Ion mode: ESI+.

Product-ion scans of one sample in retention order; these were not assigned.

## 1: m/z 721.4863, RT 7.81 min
184.077 16
216.106 16
220.066 13
233.074 12
244.166 11
303.144 11
304.148 12
347.184 11
348.950 12
353.085 11
478.258 10
554.311 12
581.306 16
721.486 999

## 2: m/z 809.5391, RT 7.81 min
171.060 19
171.096 15
175.115 18
184.066 14
207.997 13
259.117 14
411.061 12
412.268 12
412.370 15
505.321 12
580.266 15
765.023 14
805.607 13
809.538 999

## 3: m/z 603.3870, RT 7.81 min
131.082 93
156.078 62
173.854 74
238.903 54
281.082 54
292.980 74
306.147 62
316.076 62
369.924 96
379.336 57
469.075 65
600.353 76
601.520 57
603.390 999

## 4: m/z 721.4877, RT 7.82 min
133.090 6
139.110 6
287.144 6
316.861 7
336.010 6
367.233 7
539.280 8
553.342 7
597.346 7
646.508 8
683.335 8
713.269 6
719.480 11
721.486 999

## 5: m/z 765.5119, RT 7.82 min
173.070 12
218.167 17
233.150 11
306.139 11
358.399 12
389.274 17
463.223 13
463.317 12
589.270 11
594.457 13
597.382 13
739.335 13
763.491 14
765.515 999

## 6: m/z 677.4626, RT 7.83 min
82.945 11
149.103 17
169.099 11
227.112 11
303.145 11
331.070 11
336.218 11
369.237 17
459.316 12
524.375 11
527.163 10
596.995 12
643.412 14
677.460 999

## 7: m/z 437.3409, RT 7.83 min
161.133 22
173.128 41
175.117 27
177.172 27
213.127 20
225.162 22
249.259 24
259.191 24
311.249 25
357.248 21
381.032 24
401.380 25
420.344 26
437.343 999

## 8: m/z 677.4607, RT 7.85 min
90.061 8
177.118 8
183.118 9
184.074 18
246.104 9
379.972 8
423.266 11
426.998 9
569.009 11
575.142 9
618.242 9
656.491 10
658.476 9
677.459 999

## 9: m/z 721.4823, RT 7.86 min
117.089 12
131.076 11
184.069 20
265.015 14
281.135 12
287.144 19
375.191 11
531.357 12
539.280 13
603.550 11
606.895 14
703.487 12
719.507 15
721.484 999

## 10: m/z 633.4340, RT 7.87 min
171.062 6
419.395 7
464.359 6
556.974 6
561.193 7
575.374 5
631.409 9
631.454 5
631.729 10
633.435 999

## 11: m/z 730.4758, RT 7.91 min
86.107 23
133.081 48
199.127 25
221.146 25
402.301 26
529.859 27
594.420 24
605.105 25
621.320 30
727.958 26
728.000 94
728.243 29
728.505 58
730.473 999

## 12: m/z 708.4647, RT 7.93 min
102.068 20
106.970 17
133.085 34
145.101 16
177.113 26
211.229 22
265.163 21
407.112 25
454.468 21
697.481 34
697.984 28
705.989 81
706.491 89
708.458 999
